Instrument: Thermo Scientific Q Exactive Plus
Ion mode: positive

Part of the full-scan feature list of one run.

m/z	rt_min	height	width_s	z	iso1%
258.2792	12.43	6.6e5	6	-	-
410.2383	12.43	6.3e5	4	-	-
390.3574	12.43	6.0e5	2	-	-
557.2465	12.43	5.4e5	2	-	-
793.2316	12.43	4.9e5	2	-	-
535.2336	12.43	4.8e5	2	-	-
383.3630	12.45	8.0e5	2	-	-
346.3315	12.45	7.8e5	3	-	-
280.2634	12.46	2.0e6	3	1	18
286.2740	12.46	1.5e6	3	-	-
272.2947	12.46	9.7e5	3	-	-
373.2735	12.46	8.3e5	3	1	27
258.1341	12.46	8.1e5	2	-	-
235.1180	12.46	5.6e5	2	-	-
217.1075	12.46	4.4e5	2	-	-
453.3570	12.47	1.2e6	3	-	-
341.2586	12.47	7.0e5	4	-	-
343.2631	12.47	5.1e5	2	-	-
437.1931	12.49	1.7e6	3	-	-
119.0856	12.49	9.8e5	2	-	-
484.3474	12.50	2.0e6	5	1	26
467.3211	12.50	5.5e5	5	-	-
313.3211	12.51	1.1e6	2	-	-
556.4050	12.51	9.8e5	6	1	31
330.2459	12.51	8.4e5	3	-	-
396.2589	12.52	2.5e6	5	1	21
286.1437	12.52	9.0e5	2	-	-
300.2896	12.54	1.9e6	6	1	21
286.3104	12.55	2.9e6	4	1	19
327.0079	12.55	2.5e6	5	1	11
331.0019	12.55	7.5e5	5	-	-
346.3314	12.56	2.7e6	3	-	-
484.3629	12.56	1.3e6	2	-	-
431.3152	12.56	1.2e6	3	1	33
206.7167	12.56	9.0e5	9	2	25
468.3160	12.56	6.3e5	6	1	26
363.3369	12.56	5.8e5	2	-	-
412.4257	12.58	5.5e5	12	1	23
255.1954	12.58	5.2e5	4	-	-
371.3264	12.59	9.0e5	3	-	-
258.2791	12.59	6.5e5	4	-	-
515.3652	12.59	5.3e5	4	2	49
537.3785	12.59	4.8e5	5	2	48
332.3156	12.59	4.7e5	6	-	-
493.3524	12.60	5.5e5	5	2	61
393.2856	12.62	3.9e6	4	1	22
376.2592	12.62	1.9e6	3	1	21
449.3264	12.62	6.7e5	6	2	35
471.3396	12.62	5.1e5	5	2	67
417.3359	12.62	4.6e5	5	1	37
360.3105	12.63	3.6e6	3	1	20
316.2846	12.63	8.9e5	3	-	-
356.2615	12.63	8.5e5	2	-	-
376.3052	12.66	3.0e6	3	-	-
339.3367	12.66	2.0e6	4	-	-
299.2692	12.66	5.5e5	3	-	-
490.1698	12.68	2.2e6	5	-	-
473.1433	12.68	1.8e6	3	-	-
327.3366	12.68	1.5e6	3	1	22
482.3314	12.68	8.8e5	5	-	-
630.4414	12.68	8.1e5	8	-	-
705.6798	12.68	4.5e5	5	3	148
408.3102	12.70	3.8e6	2	-	-
92.0368	12.70	2.1e6	103	-	-
84.0809	12.70	1.8e6	106	-	-
599.4355	12.70	1.4e6	5	1	33
355.2626	12.70	1.2e6	3	-	-
110.5215	12.70	6.5e5	12	-	-
264.1314	12.70	6.3e5	4	-	-
542.3522	12.70	4.8e5	6	-	-
961.4489	12.70	4.7e5	3	-	-
373.2732	12.71	3.9e6	3	1	27
286.2737	12.71	3.7e6	5	1	16
119.0829	12.71	2.9e6	4	1	9
511.3467	12.71	1.4e6	5	1	26
827.4686	12.71	1.2e6	3	-	-
621.4174	12.71	1.1e6	5	-	-
939.4350	12.71	5.2e5	4	2	156
730.5246	12.71	4.9e5	5	-	-
429.1171	12.72	4.0e6	3	1	24
165.0755	12.72	3.3e6	2	-	-
295.1171	12.72	3.0e6	2	-	-
120.0884	12.72	2.9e6	2	-	-
91.0539	12.72	2.6e6	3	-	-
94.1589	12.72	2.4e6	2	-	-
446.1436	12.72	2.4e6	4	1	21
107.0852	12.72	2.3e6	3	-	-
442.1706	12.72	2.2e6	2	2	56
235.0687	12.72	1.9e6	4	-	-
458.2531	12.72	1.9e6	2	-	-
490.3517	12.72	1.8e6	2	-	-
549.3419	12.72	1.5e6	4	1	52
255.5820	12.72	1.4e6	5	-	-
453.1664	12.72	1.1e6	6	-	-
94.5981	12.72	8.6e5	3	-	-
147.0648	12.72	8.3e5	2	-	-
103.8008	12.72	8.2e5	2	-	-
533.3282	12.72	6.5e5	5	-	-
97.4242	12.72	6.4e5	6	-	-
917.4235	12.72	5.6e5	5	2	93
